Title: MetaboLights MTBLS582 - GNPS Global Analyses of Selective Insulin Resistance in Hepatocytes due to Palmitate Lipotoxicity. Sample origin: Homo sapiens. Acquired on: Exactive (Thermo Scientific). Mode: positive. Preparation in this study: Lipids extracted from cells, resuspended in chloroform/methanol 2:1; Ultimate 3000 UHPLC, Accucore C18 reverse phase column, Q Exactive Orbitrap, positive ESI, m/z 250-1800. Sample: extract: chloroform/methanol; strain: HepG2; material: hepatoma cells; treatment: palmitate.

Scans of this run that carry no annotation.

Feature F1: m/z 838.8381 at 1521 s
86.0972 | 3% / 90.9773 | 18% / 146.9817 | 4% / 158.9643 | 24% / 226.9514 | 100% / 294.9374 | 4% / 362.9258 | 24% / 430.9153 | 7% / 654.6208 | 2% / 655.6177 | 25% / 729.6531 | 2% / 779.6091 | 11% / 795.1989 | 2%

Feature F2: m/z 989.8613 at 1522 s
689.5947 | 65% / 705.5907 | 30% / 989.8608 | 100%

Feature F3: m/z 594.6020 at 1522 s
282.2788 | 2% / 309.3260 | 3% / 310.3098 | 100% / 311.3174 | 12% / 328.3193 | 14%

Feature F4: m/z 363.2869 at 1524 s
89.0603 | 3% / 90.9773 | 100% / 158.9640 | 42% / 226.9519 | 5% / 321.2389 | 3% / 363.2867 | 51%

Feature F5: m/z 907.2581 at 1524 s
90.9775 | 5% / 91.0581 | 14% / 158.9640 | 9% / 167.0553 | 13% / 225.0422 | 8% / 226.9513 | 29% / 239.0953 | 17% / 240.0965 | 7% / 285.0094 | 8% / 299.0615 | 14% / 300.0634 | 6% / 307.3109 | 48% / 308.2947 | 100% / 325.3214 | 45% / 355.0691 | 7% / 359.0285 | 18% / 360.0297 | 12% / 589.5674 | 35%

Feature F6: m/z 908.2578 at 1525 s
91.0579 | 7% / 167.0556 | 4% / 225.0428 | 3% / 226.9515 | 2% / 239.0940 | 6% / 285.0089 | 3% / 299.0606 | 5% / 307.3106 | 40% / 308.2939 | 100% / 309.2973 | 13% / 325.3209 | 42% / 326.3255 | 6% / 355.0691 | 4% / 359.0278 | 7% / 360.0287 | 3% / 361.0287 | 4% / 589.5667 | 24% / 590.5687 | 8%

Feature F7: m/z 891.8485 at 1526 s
307.3105 | 38% / 308.2946 | 100% / 309.3263 | 37% / 310.3101 | 99% / 325.3210 | 37% / 327.3369 | 37% / 573.5708 | 2% / 589.5674 | 2% / 591.5822 | 32%

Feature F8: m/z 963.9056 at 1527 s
100.1126 | 35% / 117.1390 | 3% / 364.3566 | 26% / 381.3837 | 100% / 645.6285 | 84% / 662.5416 | 5% / 663.5437 | 9%

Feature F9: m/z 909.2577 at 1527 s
91.0579 | 28% / 167.0550 | 18% / 225.0433 | 13% / 239.0950 | 19% / 299.0608 | 15% / 300.0626 | 12% / 307.3104 | 50% / 308.2917 | 100% / 309.2976 | 75% / 325.3213 | 51% / 326.3249 | 32% / 355.0681 | 10% / 357.0673 | 11% / 359.0286 | 17% / 360.0284 | 14% / 361.0258 | 15% / 589.5682 | 13% / 590.5697 | 36%

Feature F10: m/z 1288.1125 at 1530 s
687.5781 | 15% / 705.5895 | 72% / 987.8446 | 23% / 1288.1118 | 100%

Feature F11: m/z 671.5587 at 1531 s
76.9015 | 6% / 81.9158 | 6% / 105.0702 | 99% / 106.0737 | 39% / 130.9829 | 7% / 223.8568 | 7% / 372.3241 | 13% / 386.3397 | 34% / 387.3445 | 100% / 388.3479 | 58% / 588.4776 | 8% / 625.7469 | 12%

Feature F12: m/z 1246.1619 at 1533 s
100.1126 | 34% / 117.1388 | 4% / 226.9515 | 3% / 364.3576 | 21% / 381.3837 | 100% / 621.3694 | 2% / 645.6287 | 84%

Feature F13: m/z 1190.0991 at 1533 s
307.3105 | 47% / 308.2947 | 100% / 310.3098 | 5% / 325.3212 | 48% / 589.5654 | 44%

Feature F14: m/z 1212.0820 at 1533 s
611.5483 | 50% / 616.5662 | 7% / 617.5674 | 17% / 618.5726 | 5% / 629.5585 | 12% / 911.8131 | 32% / 1212.0808 | 100%

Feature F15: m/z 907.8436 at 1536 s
91.0580 | 13% / 167.0557 | 10% / 225.0427 | 7% / 239.0945 | 10% / 240.0954 | 4% / 285.0091 | 6% / 299.0620 | 10% / 300.0629 | 4% / 307.3109 | 44% / 308.2948 | 100% / 325.3213 | 44% / 355.0695 | 8% / 356.0710 | 3% / 359.0292 | 13% / 360.0294 | 6% / 361.0280 | 4% / 429.0908 | 3% / 589.5663 | 33%

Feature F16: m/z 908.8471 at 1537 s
91.0580 | 19% / 167.0556 | 15% / 225.0427 | 12% / 239.0947 | 21% / 299.0602 | 11% / 307.3109 | 38% / 308.2915 | 100% / 309.2978 | 66% / 325.3212 | 48% / 326.3244 | 28% / 355.0696 | 11% / 356.0700 | 8% / 357.0673 | 8% / 359.0276 | 14% / 360.0283 | 9% / 361.0260 | 12% / 589.5661 | 14% / 590.5690 | 36%

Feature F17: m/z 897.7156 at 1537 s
116.9680 | 6% / 200.9521 | 7% / 225.7819 | 4% / 265.8077 | 4% / 288.3383 | 5% / 323.2183 | 5% / 332.2332 | 5% / 487.3773 | 6% / 527.3711 | 10% / 597.4814 | 7% / 629.4674 | 6% / 638.3137 | 4% / 669.5046 | 17% / 711.5536 | 6% / 795.6116 | 100% / 809.6389 | 12% / 879.6954 | 9% / 897.7079 | 8%

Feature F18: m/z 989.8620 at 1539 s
689.5953 | 10% / 705.5901 | 84% / 989.8613 | 100%

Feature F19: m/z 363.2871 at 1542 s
89.0603 | 2% / 90.9773 | 100% / 158.9642 | 46% / 226.9520 | 5% / 321.2402 | 3% / 363.2869 | 49%

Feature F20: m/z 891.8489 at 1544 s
307.3108 | 41% / 308.2948 | 100% / 309.3263 | 21% / 310.3103 | 62% / 325.3213 | 37% / 327.3369 | 24% / 589.5645 | 11% / 591.5818 | 21%

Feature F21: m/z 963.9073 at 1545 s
100.1126 | 35% / 117.1389 | 3% / 364.3578 | 28% / 381.3839 | 100% / 645.6290 | 82% / 662.5413 | 6% / 663.5399 | 11%

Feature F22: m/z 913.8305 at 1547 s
613.5639 | 24% / 629.5587 | 67% / 913.8300 | 100%

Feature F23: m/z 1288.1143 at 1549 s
190.1395 | 2% / 439.4389 | 2% / 687.5762 | 14% / 705.5895 | 65% / 987.8440 | 26% / 1020.0032 | 2% / 1191.3254 | 3% / 1216.8616 | 2% / 1288.1135 | 100%

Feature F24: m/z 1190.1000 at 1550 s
307.3108 | 45% / 308.2946 | 100% / 325.3213 | 40% / 589.5667 | 40%

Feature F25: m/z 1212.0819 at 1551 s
611.5488 | 14% / 629.5590 | 67% / 911.8141 | 20% / 1212.0819 | 100%

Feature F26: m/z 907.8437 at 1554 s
226.9515 | 3% / 307.3109 | 39% / 308.2948 | 100% / 325.3214 | 40% / 589.5667 | 30%

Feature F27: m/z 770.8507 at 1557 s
90.9773 | 19% / 158.9641 | 33% / 184.0734 | 3% / 226.9515 | 100% / 294.9387 | 2% / 362.9270 | 9%

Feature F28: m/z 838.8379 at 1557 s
90.9773 | 16% / 158.9640 | 25% / 226.9515 | 100% / 294.9398 | 3% / 362.9246 | 19% / 430.9125 | 7% / 655.6137 | 2%

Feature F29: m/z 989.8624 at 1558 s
689.5958 | 26% / 705.5902 | 68% / 989.8617 | 100%

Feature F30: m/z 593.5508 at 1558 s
95.0861 | 2% / 309.3263 | 23% / 310.3102 | 100% / 327.3369 | 17%

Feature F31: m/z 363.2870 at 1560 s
89.0602 | 3% / 90.9773 | 100% / 158.9641 | 43% / 226.9505 | 4% / 321.2404 | 3% / 363.2868 | 53%

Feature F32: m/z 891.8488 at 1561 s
307.3106 | 38% / 308.2947 | 100% / 309.3263 | 3% / 310.3108 | 7% / 325.3212 | 37% / 327.3365 | 3% / 589.5663 | 18% / 591.5809 | 3%

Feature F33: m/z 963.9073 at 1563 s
100.1126 | 28% / 117.1390 | 3% / 364.3569 | 27% / 381.3837 | 100% / 645.6287 | 72% / 662.5403 | 6% / 663.5447 | 11%

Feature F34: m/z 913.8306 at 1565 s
613.5628 | 11% / 629.5585 | 84% / 913.8295 | 100%

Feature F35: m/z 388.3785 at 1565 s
89.0603 | 100% / 116.9683 | 52% / 131.0709 | 3% / 133.0860 | 63% / 177.1116 | 13% / 195.0364 | 41%

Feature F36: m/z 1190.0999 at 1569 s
258.0336 | 2% / 307.3104 | 43% / 308.2945 | 100% / 308.3288 | 4% / 325.3215 | 37% / 397.0403 | 2% / 399.6934 | 2% / 589.5655 | 46% / 626.6518 | 2% / 665.3978 | 2%

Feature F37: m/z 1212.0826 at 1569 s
156.0845 | 6% / 160.8104 | 5% / 436.9238 | 6% / 453.7440 | 7% / 495.0166 | 7% / 510.4718 | 7% / 608.6144 | 6% / 611.5454 | 24% / 612.5505 | 23% / 629.5582 | 68% / 630.5640 | 100% / 912.8140 | 28%

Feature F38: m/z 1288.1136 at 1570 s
162.9415 | 4% / 295.7112 | 4% / 336.9288 | 4% / 566.7846 | 4% / 687.5778 | 23% / 705.5921 | 72% / 909.0476 | 5% / 987.8356 | 18% / 1096.5524 | 5% / 1189.1179 | 5% / 1288.1110 | 100%

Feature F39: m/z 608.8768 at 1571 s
89.0603 | 7% / 133.0859 | 4% / 200.9521 | 58% / 307.3106 | 30% / 308.2940 | 100% / 309.2971 | 21% / 309.3271 | 27% / 310.3103 | 99% / 324.3265 | 4% / 325.3213 | 32% / 326.3240 | 6% / 327.3367 | 28% / 336.9272 | 5% / 591.5833 | 11%

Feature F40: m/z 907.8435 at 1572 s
226.9513 | 2% / 307.3108 | 40% / 308.2947 | 100% / 325.3212 | 44% / 589.5669 | 29%

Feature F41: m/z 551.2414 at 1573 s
75.9974 | 1% / 217.9716 | 1% / 268.2648 | 2% / 281.2956 | 2% / 282.2795 | 3% / 287.1072 | 1% / 296.2952 | 6% / 436.4283 | 1% / 551.2404 | 100%

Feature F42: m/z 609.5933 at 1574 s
200.9520 | 4% / 307.3105 | 29% / 308.2946 | 100% / 309.3262 | 30% / 310.3102 | 96% / 325.3212 | 31% / 327.3368 | 28% / 591.5825 | 10%

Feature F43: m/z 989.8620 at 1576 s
689.5956 | 32% / 705.5898 | 63% / 989.8612 | 100%

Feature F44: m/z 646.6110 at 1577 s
124.8887 | 2% / 238.9991 | 13% / 270.1143 | 2% / 306.9873 | 10% / 646.6082 | 100%

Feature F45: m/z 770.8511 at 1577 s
90.9772 | 19% / 158.9639 | 29% / 184.0742 | 3% / 226.9512 | 100% / 362.9259 | 12%

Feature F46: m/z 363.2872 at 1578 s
89.0604 | 3% / 90.9773 | 100% / 158.9641 | 42% / 226.9519 | 4% / 321.2390 | 3% / 363.2866 | 52%

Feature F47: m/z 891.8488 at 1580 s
307.3107 | 42% / 308.2947 | 100% / 309.3262 | 6% / 310.3104 | 19% / 325.3214 | 38% / 327.3371 | 6% / 589.5667 | 19% / 591.5836 | 5%

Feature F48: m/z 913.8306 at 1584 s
613.5644 | 22% / 629.5588 | 74% / 913.8304 | 100%

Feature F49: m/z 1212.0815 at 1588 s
97.9419 | 2% / 130.9314 | 2% / 184.8341 | 3% / 251.0460 | 3% / 259.7285 | 2% / 539.7242 | 3% / 611.5464 | 9% / 629.4627 | 4% / 629.5589 | 52% / 736.9604 | 3% / 911.8109 | 19% / 1212.0806 | 100%

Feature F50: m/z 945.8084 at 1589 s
90.9778 | 3% / 117.1387 | 2% / 313.3244 | 2% / 323.2563 | 2% / 453.2946 | 2% / 645.5408 | 21% / 661.5359 | 10% / 945.8087 | 100%

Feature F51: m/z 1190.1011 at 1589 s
90.9775 | 2% / 226.1550 | 3% / 280.0237 | 2% / 307.3109 | 44% / 308.2946 | 100% / 325.3217 | 35% / 394.9914 | 2% / 589.5670 | 30% / 760.9723 | 3%

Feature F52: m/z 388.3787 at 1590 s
76.0773 | 3% / 87.0446 | 3% / 89.0604 | 100% / 108.0068 | 3% / 116.9683 | 83% / 133.0860 | 72% / 152.9891 | 5% / 177.1122 | 17% / 178.1327 | 2% / 183.8022 | 3% / 195.0363 | 66% / 371.2268 | 4%

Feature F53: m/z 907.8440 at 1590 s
226.9515 | 3% / 307.3108 | 40% / 308.2947 | 100% / 325.3213 | 43% / 589.5663 | 30%

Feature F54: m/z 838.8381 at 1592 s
90.9772 | 11% / 158.9642 | 26% / 226.9513 | 100% / 294.9386 | 7% / 362.9267 | 21% / 430.9114 | 6% / 549.4841 | 8% / 655.6291 | 2%

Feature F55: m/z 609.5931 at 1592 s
307.3105 | 29% / 308.2946 | 94% / 309.3264 | 28% / 310.3101 | 100% / 325.3213 | 31% / 327.3367 | 27% / 591.5817 | 9%

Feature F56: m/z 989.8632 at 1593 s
365.3026 | 10% / 647.5560 | 9% / 689.5951 | 29% / 705.5898 | 55% / 989.8607 | 100%

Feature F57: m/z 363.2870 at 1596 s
89.0603 | 2% / 90.9773 | 100% / 158.9641 | 42% / 226.9522 | 4% / 321.2416 | 4% / 363.2868 | 51%

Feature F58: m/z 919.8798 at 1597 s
85.9070 | 3% / 90.9772 | 17% / 123.1537 | 3% / 158.9641 | 18% / 226.9514 | 14% / 307.3109 | 41% / 308.2944 | 100% / 310.3108 | 3% / 325.3221 | 30% / 336.3256 | 12% / 337.3578 | 39% / 338.3416 | 91% / 353.3528 | 4% / 355.3678 | 34% / 381.3831 | 16% / 619.6124 | 37% / 645.6321 | 5% / 851.9490 | 4%

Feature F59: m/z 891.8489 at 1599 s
307.3109 | 40% / 308.2946 | 100% / 309.3269 | 9% / 310.3104 | 24% / 325.3212 | 39% / 327.3366 | 9% / 589.5662 | 17% / 591.5783 | 7%

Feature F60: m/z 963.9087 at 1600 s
100.1126 | 31% / 364.3575 | 20% / 381.3840 | 100% / 645.6293 | 70% / 662.5424 | 5% / 663.5446 | 8%

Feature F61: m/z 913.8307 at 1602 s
613.5643 | 25% / 629.5591 | 57% / 913.8303 | 100%

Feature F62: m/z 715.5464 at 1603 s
90.9772 | 13% / 105.0702 | 5% / 384.3249 | 3% / 386.3390 | 3% / 387.3449 | 2% / 415.3765 | 6% / 647.5587 | 100%

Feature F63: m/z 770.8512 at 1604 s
90.9773 | 25% / 158.9642 | 30% / 226.9514 | 100% / 294.9398 | 3% / 362.9254 | 11%

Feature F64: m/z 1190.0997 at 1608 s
129.9624 | 3% / 246.8026 | 4% / 307.3106 | 46% / 308.2944 | 100% / 325.3216 | 44% / 589.5647 | 46% / 632.9174 | 4% / 715.1591 | 5%

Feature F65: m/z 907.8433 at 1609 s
226.9515 | 2% / 265.2521 | 3% / 307.3108 | 42% / 308.2947 | 100% / 325.3212 | 39% / 589.5667 | 30%

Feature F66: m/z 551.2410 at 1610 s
95.0868 | 1% / 99.8601 | 1% / 143.9522 | 1% / 147.1331 | 1% / 263.3137 | 2% / 282.2789 | 3% / 296.2943 | 5% / 357.1464 | 2% / 381.2399 | 2% / 551.2403 | 100%

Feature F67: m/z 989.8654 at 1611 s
90.9774 | 2% / 92.1055 | 1% / 365.3026 | 52% / 647.5581 | 46% / 689.5948 | 34% / 705.5893 | 46% / 989.8605 | 100%

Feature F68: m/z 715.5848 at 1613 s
90.9773 | 12% / 92.1048 | 2% / 105.0702 | 5% / 329.2411 | 2% / 387.3451 | 4% / 415.3717 | 7% / 433.3270 | 3% / 647.5583 | 100% / 715.5781 | 28%

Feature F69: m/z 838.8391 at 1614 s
90.9773 | 16% / 158.9640 | 28% / 226.9514 | 100% / 294.9373 | 2% / 362.9254 | 26% / 430.9112 | 7%

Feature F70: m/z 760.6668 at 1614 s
80.9487 | 8% / 86.0972 | 4% / 90.9775 | 15% / 92.1056 | 7% / 105.0703 | 6% / 115.1211 | 4% / 125.0001 | 5% / 158.9642 | 21% / 184.0732 | 100% / 194.8225 | 3% / 216.9225 | 54% / 226.9519 | 70% / 352.8985 | 15% / 384.3261 | 37% / 401.3522 | 18% / 755.3865 | 5%

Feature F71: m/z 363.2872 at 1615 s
90.9773 | 100% / 158.9640 | 47% / 226.9510 | 6% / 321.2386 | 4% / 363.2866 | 50%

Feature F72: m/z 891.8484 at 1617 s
307.3105 | 38% / 308.2946 | 100% / 309.3256 | 10% / 310.3106 | 27% / 325.3212 | 39% / 327.3368 | 8% / 589.5657 | 14% / 591.5825 | 9%

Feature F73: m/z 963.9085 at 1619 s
100.1126 | 30% / 117.1389 | 3% / 364.3569 | 22% / 381.3837 | 100% / 645.6289 | 75% / 662.5402 | 5% / 663.5429 | 9%

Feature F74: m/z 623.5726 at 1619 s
305.2943 | 3% / 306.2792 | 18% / 307.3105 | 31% / 308.2946 | 100% / 310.3092 | 12% / 311.3126 | 13% / 323.3055 | 50% / 324.2899 | 85% / 324.3244 | 5% / 325.3207 | 29% / 338.3453 | 4% / 339.3438 | 7% / 341.3166 | 23% / 587.5488 | 8% / 605.5604 | 21%
